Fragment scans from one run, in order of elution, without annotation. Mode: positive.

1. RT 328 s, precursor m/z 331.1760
Very strong (50-100%): 167.047. Strong (15-50%): 122.026, 150.019, 100.121. Medium (4-15%): 114.095, 168.049, 91.057, 284.080, 107.111, 291.167, 291.156, 149.037, 155.045, 286.229, 189.048. Weak (0-4%): 209.055, 216.145, 249.125.

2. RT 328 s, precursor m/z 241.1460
Very strong (50-100%): 98.098, 226.155. Strong (15-50%): 211.131, 226.180, 185.120, 81.071, 116.111, 124.902, 225.143, 159.091, 212.103, 159.099, 159.022, 152.988, 241.146, 225.151, 227.169, 146.100.

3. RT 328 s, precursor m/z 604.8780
Very strong (50-100%): 443.161, 351.073, 219.134, 133.086, 207.080, 588.260, 293.203, 171.156, 404.232, 561.227. Strong (15-50%): 114.099, 439.294, 395.132, 499.226, 423.254, 112.110, 496.694, 112.115.

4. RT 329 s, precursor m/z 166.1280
Very strong (50-100%): 84.961. Strong (15-50%): 91.056, 84.965, 77.039, 93.072. Medium (4-15%): 81.076, 95.086, 152.060, 108.087, 105.075, 109.066, 122.029, 93.079, 96.081, 121.073, 81.070, 108.098, 139.054.

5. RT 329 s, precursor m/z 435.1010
Very strong (50-100%): 229.069, 287.112. Medium (4-15%): 149.024, 207.068, 269.110, 288.111, 265.111. Weak (0-4%): 298.040, 417.300, 171.073, 230.062, 230.078.

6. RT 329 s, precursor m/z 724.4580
Very strong (50-100%): 707.445, 133.090. Strong (15-50%): 708.450. Medium (4-15%): 177.115, 221.137, 99.083, 319.220, 133.081, 724.467, 327.204, 464.170, 178.114, 371.229, 689.434, 309.194, 175.106, 451.305, 425.267.

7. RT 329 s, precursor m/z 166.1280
Very strong (50-100%): 84.961. Strong (15-50%): 67.058. Medium (4-15%): 77.042, 108.086, 91.055, 152.063, 94.072, 139.053, 95.050, 80.064, 123.106, 124.087, 122.096, 81.078. Weak (0-4%): 135.101, 122.031, 93.076, 152.095.

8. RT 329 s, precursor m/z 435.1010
Very strong (50-100%): 229.069, 287.112. Medium (4-15%): 207.065, 269.101, 149.022, 230.073, 288.114, 149.034. Weak (0-4%): 265.106.

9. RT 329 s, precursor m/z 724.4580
Very strong (50-100%): 707.449, 708.448. Strong (15-50%): 133.085, 707.431, 177.118. Medium (4-15%): 89.060, 469.296, 305.207, 659.795, 620.275, 327.198, 283.184, 434.179, 371.234, 113.097, 87.045, 507.178, 390.224.

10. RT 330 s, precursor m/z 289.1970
Very strong (50-100%): 189.138, 107.061. Strong (15-50%): 207.149, 162.128. Medium (4-15%): 172.112, 190.136, 94.067, 259.220, 190.152, 125.071, 208.159, 150.126, 83.086, 80.051, 163.134, 271.225, 180.142, 177.136.

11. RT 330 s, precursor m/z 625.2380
Very strong (50-100%): 488.171, 460.177. Strong (15-50%): 461.179, 201.059, 323.091, 489.174, 364.126, 201.049. Medium (4-15%): 364.109, 297.105, 207.072, 324.106, 121.065, 488.201, 202.056. Weak (0-4%): 355.178, 375.113, 462.885.

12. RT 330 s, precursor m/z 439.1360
Very strong (50-100%): 157.050, 149.023, 207.067. Strong (15-50%): 99.008, 189.062. Medium (4-15%): 265.100, 265.114, 208.060, 215.097, 325.093, 114.097, 71.023, 341.255, 277.067, 127.078, 208.076, 190.063, 189.052.

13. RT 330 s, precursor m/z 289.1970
Very strong (50-100%): 189.140. Strong (15-50%): 107.062, 162.127, 207.150. Medium (4-15%): 172.113, 190.143, 162.137, 80.048, 177.138, 150.129, 125.069. Weak (0-4%): 259.221, 83.090, 180.135, 94.068, 180.143, 110.098, 271.227.

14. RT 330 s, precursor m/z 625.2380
Very strong (50-100%): 460.179, 488.167, 488.184. Strong (15-50%): 489.179, 364.126, 364.113, 201.053. Medium (4-15%): 201.061, 461.168, 323.092, 501.212, 149.025, 437.109, 121.068, 609.187, 341.113, 330.121, 290.181.

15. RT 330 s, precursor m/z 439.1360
Very strong (50-100%): 149.023, 207.066, 157.051. Strong (15-50%): 99.011, 99.005, 189.055. Medium (4-15%): 265.107, 235.080, 111.043, 150.031, 305.063, 215.094, 301.255, 363.117, 228.164, 277.112, 340.212, 129.052.

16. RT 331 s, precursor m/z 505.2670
Very strong (50-100%): 133.086, 166.088. Strong (15-50%): 177.113, 144.082, 144.075, 114.089, 149.021, 265.108, 488.225, 122.063, 349.179, 368.299, 488.299, 89.056, 131.073, 240.167, 282.130. Medium (4-15%): 331.163.

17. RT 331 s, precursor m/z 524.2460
Very strong (50-100%): 524.243, 283.209. Strong (15-50%): 437.852, 287.128, 121.066, 449.141, 131.033, 207.070, 273.202, 345.042, 233.105, 358.185, 107.055, 346.009, 367.091, 502.744, 255.123, 465.316.

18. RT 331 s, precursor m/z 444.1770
Very strong (50-100%): 207.066. Strong (15-50%): 220.136. Medium (4-15%): 149.029, 149.020, 208.069, 192.138. Weak (0-4%): 196.175, 221.140, 341.061, 282.164, 426.336, 114.096, 242.062.

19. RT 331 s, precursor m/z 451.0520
Very strong (50-100%): 265.113, 220.183, 112.122, 281.112, 339.170, 114.092, 334.825, 248.096, 405.188. Strong (15-50%): 95.094, 135.083, 193.020, 377.157, 392.176, 258.158, 286.077, 267.132, 292.173.

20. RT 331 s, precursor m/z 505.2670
Very strong (50-100%): 133.089, 505.264. Strong (15-50%): 207.069, 177.113, 89.060, 92.072, 336.085, 149.024, 405.325, 131.071, 188.099, 221.130, 483.281. Medium (4-15%): 271.019, 349.176, 359.124, 358.266, 114.101.

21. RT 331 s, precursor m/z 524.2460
Very strong (50-100%): 161.067, 89.063, 395.256, 394.222, 421.711, 209.167, 100.079, 385.170, 340.263. Strong (15-50%): 183.155, 293.209, 435.237, 360.106, 429.162, 471.302, 470.966, 225.082, 378.145.

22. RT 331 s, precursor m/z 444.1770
Very strong (50-100%): 207.066. Strong (15-50%): 149.031. Medium (4-15%): 149.022, 220.129, 220.139, 181.062, 403.173. Weak (0-4%): 114.094, 363.047, 387.193, 275.110, 150.035, 114.055, 193.141, 208.062.

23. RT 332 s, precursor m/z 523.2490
Very strong (50-100%): 229.046, 507.116, 488.280, 494.264, 205.127, 419.309, 494.185, 331.120, 485.750, 207.069, 407.083, 505.247, 511.069. Strong (15-50%): 322.153, 361.788, 389.798, 403.130, 427.197.

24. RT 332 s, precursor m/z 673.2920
Very strong (50-100%): 513.727, 575.276, 575.361, 488.164, 367.210, 667.467, 546.343, 655.306. Strong (15-50%): 223.161, 147.092, 273.171, 298.820, 627.210, 463.786, 481.237, 546.225, 666.239, 623.306.

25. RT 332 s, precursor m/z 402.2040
Very strong (50-100%): 402.205, 302.131, 331.718, 343.257, 320.186, 114.091, 321.222, 169.087, 147.105. Strong (15-50%): 320.145, 89.061, 188.099, 213.209, 166.124, 344.105, 216.137, 320.128, 177.052.

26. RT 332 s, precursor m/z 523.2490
Very strong (50-100%): 494.270. Strong (15-50%): 415.268, 207.080, 308.218, 219.998, 172.115, 477.193, 207.057, 252.063, 295.085, 340.133, 155.105, 317.108, 318.783, 198.084, 426.999, 481.228, 410.305.

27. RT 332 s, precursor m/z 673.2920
Very strong (50-100%): 673.292. Strong (15-50%): 659.129, 411.194, 406.168. Medium (4-15%): 189.053, 518.330, 552.145, 631.927, 659.522, 660.273, 405.182, 605.277, 652.292, 288.130, 418.219, 455.184, 543.942, 417.741.

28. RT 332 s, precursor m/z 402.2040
Very strong (50-100%): 107.106, 187.091, 145.089, 320.088, 114.091, 213.197, 207.068, 303.090, 320.125, 210.107, 229.059, 384.099, 104.064, 370.816, 199.091, 229.045, 303.180, 345.144.

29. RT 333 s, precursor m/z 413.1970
Very strong (50-100%): 149.027, 207.062, 264.131, 279.133, 180.098, 247.073, 189.138, 216.151, 127.050, 155.139, 386.656, 223.098, 173.129, 270.122, 372.181. Strong (15-50%): 230.770, 200.131, 207.072.

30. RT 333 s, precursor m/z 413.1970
Very strong (50-100%): 413.196, 367.186, 207.180. Strong (15-50%): 373.155, 79.056, 93.077, 395.204, 189.140, 180.176, 229.197, 250.218, 216.098, 396.213, 271.118, 83.082, 245.097, 272.129, 170.119.

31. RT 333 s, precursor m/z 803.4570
Very strong (50-100%): 803.465. Medium (4-15%): 447.165, 372.384, 585.160. Weak (0-4%): 435.173, 788.631, 384.156, 531.295, 651.307, 717.074, 262.105, 540.263, 723.212, 143.118, 362.090, 742.507, 377.709, 748.822.

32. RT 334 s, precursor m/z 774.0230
Very strong (50-100%): 774.032. Medium (4-15%): 498.168. Weak (0-4%): 384.142, 563.684, 755.911, 449.970, 579.155, 144.067, 551.275, 647.238, 400.185, 416.218, 581.335, 641.263, 758.458, 514.004, 556.054, 389.129.

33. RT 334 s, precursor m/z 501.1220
Very strong (50-100%): 443.099, 269.045, 425.083, 396.313. Strong (15-50%): 207.066, 219.016, 114.089, 448.336, 149.030, 315.090, 322.253, 308.235, 492.338, 219.041, 273.087, 372.779, 265.124, 420.185.

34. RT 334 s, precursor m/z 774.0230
Very strong (50-100%): 774.030. Medium (4-15%): 768.428, 746.898. Weak (0-4%): 631.256, 765.673, 713.629, 625.258, 704.474, 661.523, 675.429, 737.823, 564.723, 329.077, 539.238, 662.235, 665.237, 363.161, 627.113.

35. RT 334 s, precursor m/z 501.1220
Very strong (50-100%): 425.093, 210.156, 446.358, 220.040, 269.046, 443.081, 276.721, 369.090, 247.143. Strong (15-50%): 484.249, 425.077, 307.145, 379.777, 210.149, 225.149, 219.018, 196.168, 420.651.

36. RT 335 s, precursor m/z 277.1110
Very strong (50-100%): 178.123, 96.045. Strong (15-50%): 201.055, 178.131, 179.124, 259.219, 201.047, 160.110. Medium (4-15%): 177.146, 133.103, 196.109, 190.108, 113.050, 195.146, 219.101, 108.085, 194.163, 150.094.

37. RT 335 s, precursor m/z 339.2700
Very strong (50-100%): 222.187. Strong (15-50%): 240.195, 223.190. Medium (4-15%): 240.205, 257.224. Weak (0-4%): 241.201, 239.210, 187.151, 194.189, 135.116.

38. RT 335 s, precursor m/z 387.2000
Very strong (50-100%): 387.200. Strong (15-50%): 89.059, 349.190, 219.064, 177.114, 305.161, 319.117, 173.119, 337.119, 342.113, 181.126, 159.089, 222.128, 347.164, 133.096, 305.189, 264.068, 314.179.

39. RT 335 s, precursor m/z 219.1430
Very strong (50-100%): 203.144. Strong (15-50%): 119.087, 121.102, 133.101. Medium (4-15%): 105.070, 161.140, 188.123, 107.089, 187.114, 204.150, 173.097, 133.112, 128.067, 161.098, 147.117. Weak (0-4%): 122.108, 93.069, 135.118.

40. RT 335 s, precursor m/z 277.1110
Very strong (50-100%): 178.125. Strong (15-50%): 201.048, 96.046, 96.038, 179.126. Medium (4-15%): 179.139, 219.099, 260.148, 163.061, 97.052, 179.107, 137.097, 150.142, 96.053, 221.068, 201.060, 277.109, 242.048.

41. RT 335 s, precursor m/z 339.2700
Very strong (50-100%): 222.187. Strong (15-50%): 240.198. Medium (4-15%): 223.183, 239.222, 223.194. Weak (0-4%): 257.228, 195.110, 187.150, 257.214, 234.130, 194.187, 323.093, 251.125, 239.206, 321.203, 258.234, 323.731, 95.084.

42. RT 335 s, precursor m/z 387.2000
Very strong (50-100%): 387.199. Strong (15-50%): 224.145. Medium (4-15%): 209.172, 245.095, 347.185, 125.106, 158.086, 288.160, 286.170, 306.117, 319.114, 346.242, 133.087, 350.185, 111.043, 135.088, 217.087, 305.156.

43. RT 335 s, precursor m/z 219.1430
Very strong (50-100%): 203.143. Strong (15-50%): 121.101, 133.103. Medium (4-15%): 105.072, 119.087, 204.151, 161.134, 161.097, 187.111, 145.101, 134.112, 173.095, 157.103, 170.110, 135.118, 160.125. Weak (0-4%): 132.089, 147.119.

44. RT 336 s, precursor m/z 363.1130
Very strong (50-100%): 157.083, 305.100, 247.061. Strong (15-50%): 99.009, 149.023, 189.017. Medium (4-15%): 215.126, 306.105, 157.050, 149.031, 158.091. Weak (0-4%): 174.076, 229.047, 121.035, 139.071, 171.005.

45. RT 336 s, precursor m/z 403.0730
Very strong (50-100%): 207.067, 149.023, 229.047. Strong (15-50%): 179.032, 171.005, 157.049. Medium (4-15%): 99.009, 230.053, 208.068, 135.045, 180.038, 255.080. Weak (0-4%): 255.090, 121.030, 197.052, 185.061, 287.088, 158.051.

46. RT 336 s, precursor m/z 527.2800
Very strong (50-100%): 133.086, 144.076, 527.278. Strong (15-50%): 89.059, 342.248, 177.110, 210.119, 336.140, 166.090, 188.104, 166.081, 296.014, 304.158, 477.891, 287.120. Medium (4-15%): 476.833, 265.088, 384.196.

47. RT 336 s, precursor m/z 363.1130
Very strong (50-100%): 157.084, 305.101, 149.024. Strong (15-50%): 247.056, 99.007, 247.066. Medium (4-15%): 189.015, 157.051, 306.108, 215.126, 248.067, 305.132, 139.078, 150.027, 207.069. Weak (0-4%): 157.063, 189.024, 121.032.

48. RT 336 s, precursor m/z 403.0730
Very strong (50-100%): 149.024, 207.066, 229.048. Strong (15-50%): 179.032, 171.006. Medium (4-15%): 157.050, 230.053, 99.007, 208.071, 255.085, 135.041, 180.041, 99.013. Weak (0-4%): 150.030.

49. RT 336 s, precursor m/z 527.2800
Very strong (50-100%): 144.076. Strong (15-50%): 287.132, 144.086, 149.026, 207.064, 89.057, 527.283, 468.222, 286.115, 297.066, 238.072, 133.094, 177.113, 208.042, 487.138, 169.057, 218.198, 287.117.

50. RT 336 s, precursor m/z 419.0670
Very strong (50-100%): 227.020, 254.215. Strong (15-50%): 265.120, 248.090, 233.083, 212.062, 193.092, 256.144, 234.089, 206.083, 149.026, 265.107, 161.063, 400.332, 234.105, 207.064, 395.986, 233.068.

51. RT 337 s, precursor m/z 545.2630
Very strong (50-100%): 516.279, 283.176, 400.210. Strong (15-50%): 302.203, 324.660, 453.003, 216.110, 415.330, 423.831, 79.056, 89.063, 337.134, 373.181, 516.791, 515.656, 516.258, 487.162, 318.172.

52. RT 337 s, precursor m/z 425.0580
Very strong (50-100%): 277.071, 193.050. Strong (15-50%): 237.078, 237.071, 193.065, 149.023, 229.049. Medium (4-15%): 238.083, 233.043, 278.077, 408.070, 149.031, 237.093, 215.029, 162.020, 98.988, 119.011, 279.080.

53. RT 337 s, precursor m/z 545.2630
Very strong (50-100%): 535.407, 382.813, 379.187, 488.364, 216.137, 161.070, 342.109. Strong (15-50%): 141.074, 527.278, 516.296, 535.909, 263.130, 459.794, 523.867, 417.079, 344.164, 139.085, 337.671.

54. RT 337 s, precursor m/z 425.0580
Very strong (50-100%): 277.068, 193.048. Strong (15-50%): 237.079, 229.055, 233.048, 149.021. Medium (4-15%): 238.082, 194.059, 273.096, 149.031, 278.074, 137.109, 410.189, 169.103, 246.116, 223.149, 380.245, 99.042.

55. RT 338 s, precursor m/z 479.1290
Very strong (50-100%): 265.107. Strong (15-50%): 207.066. Medium (4-15%): 266.111, 215.054. Weak (0-4%): 375.107, 149.024, 189.056.

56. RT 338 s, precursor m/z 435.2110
Very strong (50-100%): 265.104, 210.149, 417.134, 271.113, 223.157. Strong (15-50%): 317.215, 114.092, 149.025, 161.069, 123.086, 223.074, 237.026, 284.071, 202.127, 235.112, 249.163, 377.186, 375.188.

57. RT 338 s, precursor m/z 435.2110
Very strong (50-100%): 149.023, 417.226, 265.117, 297.155, 389.185, 395.217, 348.117, 210.119, 234.083, 333.120, 417.194, 395.187. Strong (15-50%): 304.160, 335.151, 189.047, 271.100, 207.067, 354.144.

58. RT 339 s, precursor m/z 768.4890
Very strong (50-100%): 751.471. Strong (15-50%): 133.084, 133.091, 177.118, 752.481, 275.190, 89.057. Medium (4-15%): 752.460, 177.106, 557.344, 707.440, 513.338, 187.131, 231.159, 231.171, 569.098, 143.104, 221.145.

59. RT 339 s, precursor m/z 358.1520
Very strong (50-100%): 276.103. Medium (4-15%): 277.110, 258.094, 318.136. Weak (0-4%): 230.094.

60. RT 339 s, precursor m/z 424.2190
Very strong (50-100%): 424.225, 269.038, 351.153, 365.203, 114.095, 130.128, 121.023, 179.030, 273.101, 202.167. Strong (15-50%): 161.067, 407.266, 227.082, 275.044, 103.075, 133.091, 243.026, 340.173.

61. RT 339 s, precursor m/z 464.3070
Very strong (50-100%): 114.091, 265.121, 196.182. Strong (15-50%): 326.282, 268.218, 86.103, 264.129, 110.982, 299.154, 210.149, 389.805, 446.293, 149.027, 148.124, 337.226, 276.729, 266.106, 336.230.

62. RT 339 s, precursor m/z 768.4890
Very strong (50-100%): 751.469. Strong (15-50%): 752.479, 133.088, 275.192, 319.213. Medium (4-15%): 231.165, 231.156, 133.098, 513.325, 89.061, 379.243, 177.112, 409.160, 221.137, 725.376, 699.361, 210.089, 346.209.

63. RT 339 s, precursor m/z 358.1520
Very strong (50-100%): 276.103. Medium (4-15%): 258.093, 277.104, 318.130, 230.097, 318.143, 277.126. Weak (0-4%): 163.082, 203.084, 180.035.

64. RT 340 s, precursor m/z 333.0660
Very strong (50-100%): 121.064. Strong (15-50%): 247.066, 91.054, 271.221, 145.102. Medium (4-15%): 138.064, 248.065, 153.027, 149.032, 125.101, 207.111, 91.060, 94.076, 223.161, 153.138, 293.188, 288.233, 293.144.

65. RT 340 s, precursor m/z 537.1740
Very strong (50-100%): 265.108. Strong (15-50%): 149.028, 479.155, 207.063, 133.087. Medium (4-15%): 133.092, 89.060, 102.064, 345.165, 273.097, 149.016, 114.094, 209.165, 89.064, 112.114, 164.078, 403.105, 421.122.

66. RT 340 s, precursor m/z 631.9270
Very strong (50-100%): 342.019, 504.675. Strong (15-50%): 478.130, 490.842, 597.763, 335.120, 604.197, 479.155, 199.149, 528.732, 411.289, 622.920, 207.065, 609.805, 95.024, 409.143, 446.352, 112.113.

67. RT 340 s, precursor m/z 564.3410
Very strong (50-100%): 229.039, 207.063, 507.123, 149.026, 133.094, 265.109, 133.086, 489.163, 144.074, 325.138, 226.088. Strong (15-50%): 492.379, 422.051, 112.117, 173.930, 128.076, 341.257, 249.149.

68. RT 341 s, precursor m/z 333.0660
Very strong (50-100%): 121.066. Strong (15-50%): 91.053. Medium (4-15%): 133.101, 114.093, 153.139, 175.012, 204.986, 154.059, 293.170, 235.185, 292.139, 135.077, 136.119, 119.097, 233.163, 122.073, 117.071, 154.128.

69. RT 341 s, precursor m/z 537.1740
Very strong (50-100%): 265.106. Strong (15-50%): 265.116, 149.022, 273.107, 89.061, 143.115, 133.095. Medium (4-15%): 207.073, 266.121, 124.082, 207.065, 102.068, 479.162, 313.128, 273.096, 420.069, 386.298, 287.089.

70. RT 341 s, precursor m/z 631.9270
Very strong (50-100%): 421.252, 494.162. Strong (15-50%): 435.349, 595.768, 569.133, 614.159, 615.171, 381.804, 576.788, 349.188, 365.193, 505.318, 417.126, 458.188, 614.447, 422.294, 484.841, 520.148.

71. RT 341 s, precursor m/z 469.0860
Very strong (50-100%): 237.076. Strong (15-50%): 193.050. Medium (4-15%): 238.080, 149.025.

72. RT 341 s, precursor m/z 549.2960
Very strong (50-100%): 549.303. Strong (15-50%): 133.086, 265.109, 149.028, 144.078, 543.105, 338.194, 341.099, 306.053. Medium (4-15%): 453.351, 310.919, 339.213, 114.088, 133.097, 457.506, 121.071, 451.088, 383.790.

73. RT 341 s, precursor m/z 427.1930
Very strong (50-100%): 427.193. Strong (15-50%): 149.023. Medium (4-15%): 419.842, 258.993, 205.177, 210.148, 193.049, 382.155, 248.147, 237.083, 410.277, 394.845, 207.065, 185.052, 147.113, 386.176, 281.136, 290.104.

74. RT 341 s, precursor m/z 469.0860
Very strong (50-100%): 237.076. Strong (15-50%): 193.050. Medium (4-15%): 238.079. Weak (0-4%): 149.021.

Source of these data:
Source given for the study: cover crops
Preparation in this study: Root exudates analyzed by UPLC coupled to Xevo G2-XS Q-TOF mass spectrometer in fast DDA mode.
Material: root exudate
Study: CoverCrop RootExudates LCMS/MS DDA
Tags: cover crops
MassIVE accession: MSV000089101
